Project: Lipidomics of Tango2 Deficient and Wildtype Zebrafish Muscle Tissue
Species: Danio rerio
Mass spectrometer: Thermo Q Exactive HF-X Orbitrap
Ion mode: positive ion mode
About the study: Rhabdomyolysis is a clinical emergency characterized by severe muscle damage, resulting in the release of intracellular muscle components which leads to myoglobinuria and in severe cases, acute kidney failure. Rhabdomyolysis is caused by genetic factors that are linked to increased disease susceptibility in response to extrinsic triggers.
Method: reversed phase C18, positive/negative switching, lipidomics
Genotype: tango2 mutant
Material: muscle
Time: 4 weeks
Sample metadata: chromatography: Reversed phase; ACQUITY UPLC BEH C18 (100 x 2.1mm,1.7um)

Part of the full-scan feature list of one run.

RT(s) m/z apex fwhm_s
479 1554.057 2.6e6 6
480 1704.103 1.5e7 7
480 1658.043 9.3e6 7
480 218.856 8.5e6 11
480 868.584 6.8e6 10
480 1202.335 4.4e6 218
480 919.470 3.5e6 15
480 1723.468 3.2e6 83
481 874.536 5.3e7 10
481 858.563 1.4e7 11
481 890.508 1.3e7 10
481 1732.057 4.1e6 8
481 815.465 3.9e6 10
483 647.422 5.6e7 10
483 665.433 2.5e7 8
483 1760.020 1.5e7 14
483 788.522 6.8e6 10
483 591.360 6.0e6 10
483 609.369 5.2e6 7
484 619.472 3.2e7 8
484 902.494 2.4e7 15
484 625.365 1.3e7 8
484 820.547 1.1e7 11
484 242.284 1.0e7 305
484 886.520 7.4e6 16
484 1639.996 7.1e6 8
484 786.547 6.4e6 12
484 698.453 5.2e6 7
484 698.511 4.2e6 18
484 824.561 4.1e6 7
484 918.465 4.0e6 11
484 703.412 3.7e6 5
484 782.473 3.5e6 8
484 719.383 3.0e6 7
484 741.487 3.0e6 5
484 774.564 2.9e6 20
484 594.449 2.8e6 7
485 569.302 4.7e6 7
485 639.582 3.9e6 15
485 693.426 3.5e6 8
485 739.481 3.0e6 5
485 481.213 2.8e6 11
487 1425.393 4.4e6 79
488 368.352 6.9e6 8
488 1501.411 3.7e6 85
488 665.397 3.3e6 4
488 311.294 3.0e6 7
488 1722.469 3.0e6 60
488 1279.354 3.0e6 57
488 1276.354 2.7e6 143
489 1556.066 1.2e7 11
489 844.586 7.0e6 9
489 898.599 3.4e6 7
491 834.559 2.5e7 15
491 593.340 7.1e6 9
491 537.277 4.6e6 9
491 1796.486 2.8e6 68
492 1606.085 4.3e7 7
492 649.401 2.4e7 9
492 791.458 7.3e6 9
492 623.503 6.8e6 11
492 1568.067 5.8e6 8
492 1708.061 4.8e6 8
492 1680.102 4.7e6 7
492 1662.108 3.6e6 7
492 856.512 2.9e6 18
492 1616.999 2.7e6 8
494 1542.601 3.3e7 16
494 866.510 2.9e7 9
494 1632.101 2.4e7 7
494 840.551 1.4e7 9
494 1690.014 8.2e6 9
494 1594.086 6.0e6 7
494 1545.988 5.0e6 5
494 1205.335 4.3e6 197
494 1588.039 3.9e6 8
494 518.325 3.5e6 5
494 599.493 3.3e6 11
495 736.491 4.3e7 9
495 595.472 2.9e7 9
495 1638.052 1.9e7 7
495 1620.002 1.0e7 7
495 1580.069 1.0e7 9
495 1555.059 6.2e6 7
495 1564.043 5.9e6 8
495 1614.056 4.1e6 5
495 1636.102 3.2e6 9
496 429.372 3.4e7 8
496 736.528 2.9e7 8
496 832.489 1.4e7 8
496 648.507 7.4e6 8
496 512.468 6.8e6 9
496 703.510 5.9e6 12
496 842.509 4.2e6 7
496 812.578 3.9e6 11
496 513.470 3.8e6 7
496 1648.449 3.2e6 113
498 695.446 2.5e7 9
498 597.488 2.1e7 15
498 612.466 1.3e7 9
498 1545.611 9.5e6 13
498 857.517 3.8e6 11
498 1058.296 3.8e6 197
498 748.487 3.3e6 8
498 618.476 3.1e6 5
499 630.476 3.8e7 9
499 335.258 2.5e7 7
499 600.462 2.3e7 7
499 583.436 1.9e7 7
499 605.417 1.7e7 5
499 774.505 9.4e6 9
499 739.505 5.8e6 7
499 621.392 5.5e6 5
499 565.425 5.1e6 8
499 445.368 4.8e6 17
499 838.561 4.6e6 5
499 479.482 3.9e6 7
499 710.512 3.7e6 9
499 1424.392 3.2e6 143
500 866.569 3.2e7 8
500 623.386 9.3e6 15
500 816.493 4.6e6 7
500 585.488 3.9e6 20
500 904.505 3.1e6 7
500 1576.428 2.7e6 57
500 1721.468 2.7e6 20
502 679.448 5.1e7 9
502 788.559 2.6e7 8
502 1630.086 1.6e7 7
502 1688.075 2.6e6 8
503 894.601 5.7e7 8
503 846.564 4.2e7 8
503 1656.103 4.2e7 8
503 1706.118 2.2e7 7
503 1618.086 6.5e6 8
503 1352.373 3.7e6 197
503 219.767 3.4e6 5
504 916.526 4.0e7 8
504 884.578 3.3e7 9
504 1606.087 2.9e7 8
504 661.438 1.2e7 11
504 841.476 8.5e6 9
504 1762.143 7.2e6 5
504 1779.119 5.1e6 5
504 605.375 4.6e6 9
504 1680.101 4.1e6 9
504 1506.053 3.7e6 13
504 1427.392 3.7e6 190
504 1668.108 3.0e6 5
506 1664.071 1.7e7 5
506 1644.101 9.1e6 8
507 1732.133 4.2e7 7
507 1682.118 3.4e7 8
507 1632.102 3.3e7 8
507 750.504 6.8e6 9
507 626.478 3.5e6 5
507 550.330 2.8e6 9
507 363.330 2.7e6 8
508 876.552 3.6e7 7
508 702.506 3.0e7 8
508 850.574 1.6e7 8
508 1583.089 1.3e7 12
508 808.489 1.1e7 8
508 1709.135 9.7e6 11
508 892.526 8.9e6 7
508 1572.002 8.0e6 7
508 1620.100 7.6e6 12
508 1540.039 7.5e6 5
508 1482.055 5.8e6 9
508 673.518 5.4e6 8
508 712.528 5.4e6 8
508 632.492 3.9e6 5
508 798.561 2.8e6 5
510 1658.113 2.6e7 15
510 218.847 9.2e6 8
510 796.548 4.2e6 8
510 1507.058 3.1e6 15
511 776.520 3.3e7 9
511 1508.070 1.8e7 8
511 1662.120 1.3e7 5
511 760.545 7.9e6 8
511 792.491 7.6e6 7
511 717.446 3.8e6 8
511 1353.372 3.6e6 134
512 810.562 2.6e7 8
512 842.510 2.4e7 7
512 1634.114 2.0e7 11
512 1532.071 1.2e7 12
512 1582.085 1.2e7 12
512 1570.088 1.0e7 9
512 767.460 7.9e6 7
512 1521.075 3.9e6 28
514 822.564 3.6e7 9
514 591.360 8.2e6 8
514 623.385 5.8e6 8
514 663.417 5.0e6 5
514 874.540 4.7e6 8
514 710.475 4.6e6 8
514 569.457 3.6e6 8
514 520.340 2.8e6 15
515 597.488 4.7e7 8
515 1640.069 3.4e7 8
515 857.518 6.5e6 8
515 683.504 5.6e6 7
515 1797.486 2.7e6 111
515 1723.468 2.7e6 27
516 858.505 5.8e7 8
516 750.543 3.6e7 8
516 366.373 2.9e7 7
516 883.531 2.2e7 31
516 1590.055 2.1e7 12
516 1694.024 2.0e7 7
516 874.479 1.8e7 8
516 824.523 1.4e7 7
516 1622.016 1.1e7 7
516 717.525 1.0e7 25
516 691.539 1.0e7 7
516 905.515 5.5e6 12
516 1716.023 5.0e6 5
516 559.436 3.5e6 5
516 576.463 3.3e6 5
516 1279.353 2.8e6 24
516 1424.392 2.6e6 43
518 1719.048 2.1e7 8
518 608.465 9.7e6 7
518 354.279 9.5e6 8
518 1602.054 6.4e6 7
518 385.274 6.1e6 8
518 1718.031 5.7e6 8
518 843.533 5.5e6 5
518 731.531 4.2e6 19
518 339.289 3.5e6 20
519 340.357 3.8e7 9
519 1614.050 1.2e7 8
519 218.850 1.1e7 11
519 1690.088 1.1e7 8
519 851.637 6.7e6 12
519 870.603 6.6e6 8
520 1648.037 2.1e7 8
520 842.570 2.0e7 11
520 1639.057 5.8e6 8
520 355.283 5.0e6 11
520 518.324 2.9e6 9
522 1634.117 5.5e7 7
522 1559.091 4.2e7 8
522 1534.085 3.7e7 8
522 1592.066 1.4e7 13
522 1598.022 4.2e6 11
522 1625.047 3.4e6 12
522 892.528 3.0e6 8
523 1660.133 4.6e7 7
523 818.511 1.9e7 8
523 876.555 1.7e7 13
523 1658.118 1.6e7 7
523 786.561 1.4e7 11
523 908.544 1.3e7 16
523 1583.089 1.0e7 8
523 834.510 6.0e6 7
523 821.588 5.0e6 12
523 1666.084 4.6e6 15
523 743.463 4.5e6 11
524 573.488 2.9e7 8
524 1608.102 2.2e7 9
524 1522.085 2.0e7 7
524 585.451 1.6e7 8
524 1684.134 1.0e7 7
524 602.478 8.9e6 8
524 1129.318 8.6e6 499
524 1542.055 8.2e6 5
524 723.534 6.3e6 20
524 567.441 4.7e6 9
524 707.442 4.6e6 5
524 774.506 4.0e6 9
524 833.518 3.1e6 8
524 1710.148 3.0e6 8
526 1546.087 2.3e7 9
526 677.432 2.2e7 12
526 788.560 1.9e7 8
526 1596.103 1.2e7 17
526 902.565 1.2e7 8
526 335.258 6.6e6 16
526 436.794 3.6e6 7
526 918.543 2.7e6 7
527 834.563 5.3e7 7
527 826.536 3.3e7 11
527 784.548 2.1e7 7
527 788.521 1.6e7 8
527 859.534 1.6e7 8
527 864.590 1.4e7 8
527 712.492 1.2e7 11
527 571.472 1.0e7 13
527 842.509 8.8e6 8
527 784.489 7.2e6 7
527 1621.030 4.9e6 5
527 894.562 3.9e6 5
527 694.460 3.1e6 7
528 429.373 2.2e7 11
528 1132.315 4.2e6 189
528 652.494 4.0e6 7
528 865.541 3.5e6 5
528 1354.371 2.6e6 7
530 690.507 1.1e7 9
530 1796.696 4.9e6 20
530 726.543 4.5e6 7
530 981.280 4.2e6 189
530 481.145 3.0e6 11
531 738.543 5.0e7 8
531 716.522 2.3e7 37
531 846.602 1.8e7 7
531 531.408 1.3e7 7
531 1597.108 1.0e7 16
531 1055.298 9.1e6 179
531 798.563 3.2e6 8
531 724.492 2.9e6 12
531 718.530 2.9e6 25
531 464.447 2.8e6 8
532 678.507 4.4e7 8
532 868.526 2.5e7 9
532 776.521 2.3e7 13
532 1484.632 1.0e7 21
532 611.502 7.7e6 13
532 1683.118 4.7e6 7
532 712.526 2.9e6 5
534 1643.090 1.4e7 7
534 736.493 7.5e6 8
534 770.515 6.9e6 7
534 760.547 5.3e6 14
534 595.472 5.1e6 10
534 1722.470 2.9e6 30
535 848.579 5.6e7 14
535 671.503 5.6e7 8
535 1505.108 1.9e7 7
535 1429.077 8.9e6 7
535 1566.058 5.8e6 5
535 1666.145 5.3e6 10
535 1678.140 3.3e6 11
536 1508.070 5.1e7 8
536 738.507 5.0e7 9
536 1668.104 1.3e7 8
536 1496.068 1.3e7 9
536 1592.064 1.2e7 8
536 218.850 7.8e6 9
536 1458.057 4.2e6 10
537 597.488 4.2e7 9
537 1622.120 2.0e7 12
537 1618.083 1.8e7 7
537 1455.093 9.5e6 6
537 1459.059 6.7e6 6
537 1492.044 4.8e6 8
537 1690.146 4.8e6 5
537 1428.391 2.8e6 27
539 1548.100 4.4e7 6
539 1522.086 3.4e7 8
539 1599.122 3.1e7 9
539 1547.091 2.2e7 8
539 1484.070 1.4e7 9
539 218.844 1.2e7 13
539 1590.123 1.2e7 9
539 900.560 8.4e6 8
539 1606.089 6.9e6 14
539 1736.165 6.3e6 10
539 1738.172 5.9e6 9
539 1629.127 4.1e6 10
539 905.515 3.8e6 5
539 670.525 3.7e6 7
539 1531.080 2.7e6 8
540 1572.102 4.7e7 12
540 1686.150 2.0e7 9
540 909.549 1.9e7 8
540 926.576 1.5e7 8
540 786.562 1.2e7 10
540 593.457 1.0e7 8
540 626.522 8.8e6 9
540 819.513 6.5e6 8
540 729.556 5.8e6 5
540 1426.392 4.3e6 198
540 743.463 3.4e6 9
540 841.593 2.8e6 5
541 611.467 5.1e7 8
541 628.494 3.9e7 8
541 335.258 1.7e7 9
541 333.242 8.9e6 8
541 336.261 6.7e6 9
541 931.531 4.5e6 8
541 1277.355 3.1e6 27
543 788.560 1.7e7 6
543 816.552 1.7e7 10
543 842.568 1.3e7 6
543 633.449 1.1e7 6
543 868.585 9.7e6 9
543 700.491 8.5e6 6
543 896.617 8.3e6 8
543 1153.721 7.4e6 8
543 1672.136 6.0e6 8
543 1699.154 5.5e6 6
543 1710.151 5.4e6 5
543 559.472 5.2e6 8
543 1135.712 4.8e6 6
543 871.533 4.3e6 6
543 783.498 3.3e6 5
